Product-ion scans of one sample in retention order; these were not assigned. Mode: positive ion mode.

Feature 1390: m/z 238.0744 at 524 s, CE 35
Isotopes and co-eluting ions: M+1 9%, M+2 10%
mz = 180.127,192.047,196.971,202.074,220.079,221.083,222.025,223.037
norm. int. = 2,2,3,22,100,4,8,26

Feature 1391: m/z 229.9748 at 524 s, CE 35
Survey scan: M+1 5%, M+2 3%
mz = 114.050,139.994,142.134,158.029,168.106,184.032,185.928,189.038,193.965,202.138,211.875,213.198
norm. int. = 17,5,5,17,42,100,8,5,18,2,25,3

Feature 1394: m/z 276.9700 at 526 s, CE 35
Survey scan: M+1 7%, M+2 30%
mz = 130.019,148.122,171.117,190.117,202.924,204.925,206.040,229.981,231.040,234.985,235.907,236.945,257.853,259.012,260.104
norm. int. = 3,12,2,3,3,100,16,7,2,7,9,3,4,5,3

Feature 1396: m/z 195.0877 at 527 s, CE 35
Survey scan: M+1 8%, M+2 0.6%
mz = 133.114,138.081,139.115,152.070,154.968,168.079,178.065,179.148
norm. int. = 2,35,100,5,81,3,18,2

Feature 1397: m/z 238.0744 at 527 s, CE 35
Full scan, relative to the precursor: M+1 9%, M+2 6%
mz = 180.220,191.959,197.081,202.108,220.044,221.100,222.962
norm. int. = 2,3,4,24,100,6,37

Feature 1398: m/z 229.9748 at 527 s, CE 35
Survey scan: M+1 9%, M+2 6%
mz = 113.970,140.033,142.166,143.174,157.967,167.975,183.992,185.977,189.005,193.992,201.964,211.920,212.959
norm. int. = 23,5,7,2,24,51,100,11,9,23,3,23,4

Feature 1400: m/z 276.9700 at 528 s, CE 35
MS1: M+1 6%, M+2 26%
mz = 148.193,190.056,203.007,204.896,206.001,229.960,231.006,234.966,235.939,258.262,259.079,260.011
norm. int. = 10,3,2,100,16,6,2,6,10,3,3,3

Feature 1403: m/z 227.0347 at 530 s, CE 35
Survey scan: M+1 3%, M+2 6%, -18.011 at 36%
mz = 109.087,114.060,127.066,135.158,137.081,154.997,167.215,169.114,179.081,180.994,182.855,185.927,191.126,194.952,199.068,203.807,206.095,209.137,210.230,211.034,214.961
norm. int. = 3,3,2,2,2,65,3,10,2,7,3,39,11,5,3,3,12,100,7,7,9

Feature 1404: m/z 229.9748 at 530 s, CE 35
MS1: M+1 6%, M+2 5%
mz = 114.042,139.986,142.184,157.818,168.082,184.070,186.005,189.011,194.058,206.940,211.956,213.033
norm. int. = 17,5,6,24,46,100,12,6,29,3,27,2

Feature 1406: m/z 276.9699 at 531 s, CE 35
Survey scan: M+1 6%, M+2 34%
mz = 148.037,171.111,190.076,204.958,206.035,230.002,231.008,235.034,235.954,257.829,259.054,260.020
norm. int. = 9,2,3,100,13,5,3,5,10,3,5,2

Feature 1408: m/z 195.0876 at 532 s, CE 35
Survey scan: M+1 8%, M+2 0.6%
mz = 100.035,114.044,134.124,138.157,139.061,152.170,154.935,164.189,173.040,176.028,177.957,179.217
norm. int. = 3,3,3,33,100,6,83,3,4,2,24,3

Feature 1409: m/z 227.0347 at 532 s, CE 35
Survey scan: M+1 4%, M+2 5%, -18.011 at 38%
mz = 114.038,154.994,169.135,181.101,183.053,185.132,186.016,191.208,197.077,199.118,206.093,207.063,209.049,210.070,210.982,212.051,215.216
norm. int. = 3,53,10,4,5,6,38,7,2,3,9,7,100,2,12,3,5

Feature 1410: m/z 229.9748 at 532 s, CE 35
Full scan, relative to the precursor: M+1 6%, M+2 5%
mz = 114.069,140.094,142.111,157.995,167.952,183.998,186.201,189.057,194.045,201.900,211.928,213.269
norm. int. = 22,5,9,22,43,100,11,7,27,4,23,4

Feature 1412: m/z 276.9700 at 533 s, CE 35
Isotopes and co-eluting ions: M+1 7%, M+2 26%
mz = 171.172,190.016,203.103,204.933,205.898,229.973,231.016,235.085,235.918,236.935,258.088,259.029,260.126
norm. int. = 3,3,2,100,15,5,2,8,9,2,2,5,3

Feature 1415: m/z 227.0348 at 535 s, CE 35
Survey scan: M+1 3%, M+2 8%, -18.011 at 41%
mz = 154.999,169.156,180.983,185.939,191.118,195.101,197.021,199.122,209.074,209.839,210.981
norm. int. = 35,10,4,28,11,5,3,2,100,5,7

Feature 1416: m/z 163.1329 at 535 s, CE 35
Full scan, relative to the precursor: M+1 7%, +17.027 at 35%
mz = 89.081,101.115,105.028,107.064,117.063,119.089,120.994,135.121,141.956,145.066,147.088,153.085
norm. int. = 28,7,2,100,6,11,9,23,3,15,5,2

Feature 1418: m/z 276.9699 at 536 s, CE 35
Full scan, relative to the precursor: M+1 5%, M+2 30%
mz = 148.144,171.178,186.045,189.984,200.129,202.955,204.896,205.965,230.012,235.062,235.924,257.761,258.936,260.007
norm. int. = 6,2,3,3,2,3,100,15,5,8,8,3,5,3

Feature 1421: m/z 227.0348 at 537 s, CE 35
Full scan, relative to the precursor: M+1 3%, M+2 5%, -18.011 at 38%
mz = 155.003,167.137,169.134,181.062,186.083,191.120,204.236,205.927,206.871,209.001,211.066
norm. int. = 38,4,12,6,20,7,2,4,3,100,5

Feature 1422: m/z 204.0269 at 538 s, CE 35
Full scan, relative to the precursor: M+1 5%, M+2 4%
mz = 130.137,132.118,158.144,162.995,176.142,180.967,186.048,187.078
norm. int. = 4,3,3,100,3,27,6,5

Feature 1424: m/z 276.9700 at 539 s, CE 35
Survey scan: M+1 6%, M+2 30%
mz = 148.095,189.963,202.910,204.912,206.016,229.986,231.067,234.856,235.931,236.999,258.134,259.073
norm. int. = 4,3,2,100,15,4,2,7,11,2,2,4

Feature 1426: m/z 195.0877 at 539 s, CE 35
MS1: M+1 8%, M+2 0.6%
mz = 100.130,111.034,138.031,139.137,154.956,173.029,178.038,179.039,179.817
norm. int. = 2,3,34,100,86,3,26,4,2

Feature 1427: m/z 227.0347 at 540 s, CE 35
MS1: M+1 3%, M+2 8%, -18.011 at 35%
mz = 114.079,154.907,169.074,181.119,185.089,186.048,199.045,206.008,209.017,210.007,210.963,212.150,214.771,218.002
norm. int. = 3,35,10,3,5,26,2,11,100,4,9,5,2,3

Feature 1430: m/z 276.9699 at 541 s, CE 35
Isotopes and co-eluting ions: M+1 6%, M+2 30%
mz = 171.164,190.089,202.966,204.950,206.027,229.884,234.975,235.912,237.026,258.122,259.131
norm. int. = 3,3,2,100,13,4,6,11,2,3,4

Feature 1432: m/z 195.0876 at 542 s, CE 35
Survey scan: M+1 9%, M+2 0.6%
mz = 100.110,111.136,138.079,139.095,152.084,155.018,172.930,178.074,179.111
norm. int. = 2,2,28,100,3,76,2,22,2

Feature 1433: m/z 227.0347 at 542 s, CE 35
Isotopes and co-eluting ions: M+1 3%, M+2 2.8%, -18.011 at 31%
mz = 114.040,121.090,135.082,154.967,169.201,181.133,185.950,191.243,195.065,198.783,204.151,206.209,209.029,209.810,211.009,212.054,214.873,218.252,227.039
norm. int. = 2,3,3,41,6,5,29,10,2,2,3,9,100,2,8,3,4,2,10

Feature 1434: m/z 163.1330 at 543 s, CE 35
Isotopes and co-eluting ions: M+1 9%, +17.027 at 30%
mz = 89.049,101.079,107.127,117.158,119.126,120.133,121.952,135.076,145.057,147.031,153.014
norm. int. = 29,9,100,2,7,5,2,23,9,6,3

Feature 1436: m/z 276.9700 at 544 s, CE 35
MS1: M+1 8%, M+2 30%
mz = 171.215,186.090,190.040,202.847,204.889,205.880,229.910,230.986,232.004,235.096,235.949,236.922,258.102,259.029
norm. int. = 3,2,3,2,100,13,4,2,3,5,10,3,3,5

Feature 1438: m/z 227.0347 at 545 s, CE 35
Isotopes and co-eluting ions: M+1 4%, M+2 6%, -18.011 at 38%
mz = 124.997,154.982,169.096,170.137,181.144,182.163,185.201,186.004,191.207,195.033,199.070,206.087,208.996,210.068,211.058
norm. int. = 3,52,6,6,8,2,7,30,7,5,4,9,100,4,8

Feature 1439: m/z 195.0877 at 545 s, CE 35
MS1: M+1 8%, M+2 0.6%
mz = 90.024,138.138,139.147,152.064,154.909,172.802,178.019,179.010
norm. int. = 2,40,100,5,80,5,18,4

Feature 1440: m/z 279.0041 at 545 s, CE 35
mz = 149.126,167.037,193.111,201.179,204.099,204.902,206.008,207.039,221.153,233.102,234.845,238.042,251.092,253.124,255.783,258.057,260.833,262.984
norm. int. = 22,8,7,7,7,100,3,41,4,7,8,48,4,2,8,5,19,3

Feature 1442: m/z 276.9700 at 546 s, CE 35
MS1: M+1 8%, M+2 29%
mz = 190.033,204.912,205.972,229.960,235.005,235.915,257.871,258.995
norm. int. = 3,100,12,4,6,11,3,4

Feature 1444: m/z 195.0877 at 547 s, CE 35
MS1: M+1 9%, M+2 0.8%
mz = 89.053,111.150,133.063,134.101,139.091,151.926,154.948,172.887,178.070,179.088
norm. int. = 2,2,2,2,100,6,94,4,19,4

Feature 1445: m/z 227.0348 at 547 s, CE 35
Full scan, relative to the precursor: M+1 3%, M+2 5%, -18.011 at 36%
mz = 95.119,113.848,135.155,153.059,154.981,169.160,180.925,182.981,185.028,185.935,195.117,198.814,206.130,206.984,209.042,209.915,211.012,215.046
norm. int. = 3,3,2,3,48,12,4,5,3,36,5,7,6,2,100,3,10,6

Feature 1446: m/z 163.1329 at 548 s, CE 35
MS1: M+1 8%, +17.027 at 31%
mz = 89.104,93.121,101.131,107.132,117.065,119.107,120.144,135.133,142.164,145.132,146.993
norm. int. = 33,2,7,100,6,12,2,33,2,16,7

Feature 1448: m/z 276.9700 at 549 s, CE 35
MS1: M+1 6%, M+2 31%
mz = 190.048,204.954,206.019,229.945,235.167,235.997,236.990,257.992,259.038
norm. int. = 3,100,10,4,7,8,2,2,4

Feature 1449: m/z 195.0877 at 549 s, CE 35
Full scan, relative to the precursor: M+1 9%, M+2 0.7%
mz = 134.171,139.069,152.068,155.032,168.013,172.931,178.130,179.108
norm. int. = 3,100,4,81,3,4,18,3

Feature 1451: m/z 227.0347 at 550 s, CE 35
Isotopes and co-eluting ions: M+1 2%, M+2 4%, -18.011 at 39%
mz = 100.083,123.055,136.966,154.955,169.206,170.204,180.913,186.036,191.044,195.103,198.856,206.194,207.042,209.022,210.013,210.976,217.898
norm. int. = 3,2,2,43,12,3,7,31,3,3,4,4,2,100,6,10,3

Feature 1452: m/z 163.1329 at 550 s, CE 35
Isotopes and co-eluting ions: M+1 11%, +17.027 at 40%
mz = 101.064,107.082,117.094,118.996,121.088,135.094,145.028,147.129,152.969
norm. int. = 8,100,6,10,6,22,14,8,4

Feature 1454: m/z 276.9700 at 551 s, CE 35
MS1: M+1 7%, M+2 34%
mz = 171.172,189.982,203.063,204.900,206.044,230.062,235.155,235.933,236.901,258.027,259.038
norm. int. = 2,3,3,100,13,3,7,8,2,3,5

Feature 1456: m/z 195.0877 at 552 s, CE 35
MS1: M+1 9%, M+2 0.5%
mz = 111.120,134.030,139.086,152.155,155.073,168.093,173.140,178.035,179.129
norm. int. = 3,2,100,5,77,2,2,19,3

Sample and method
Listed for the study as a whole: Physcomitrium patens, blank sample
Mass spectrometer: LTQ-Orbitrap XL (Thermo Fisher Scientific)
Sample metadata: tissue: gametophore; treatment: 18O treatment; organism: Physcomitrium patens; strain: Gransden
Data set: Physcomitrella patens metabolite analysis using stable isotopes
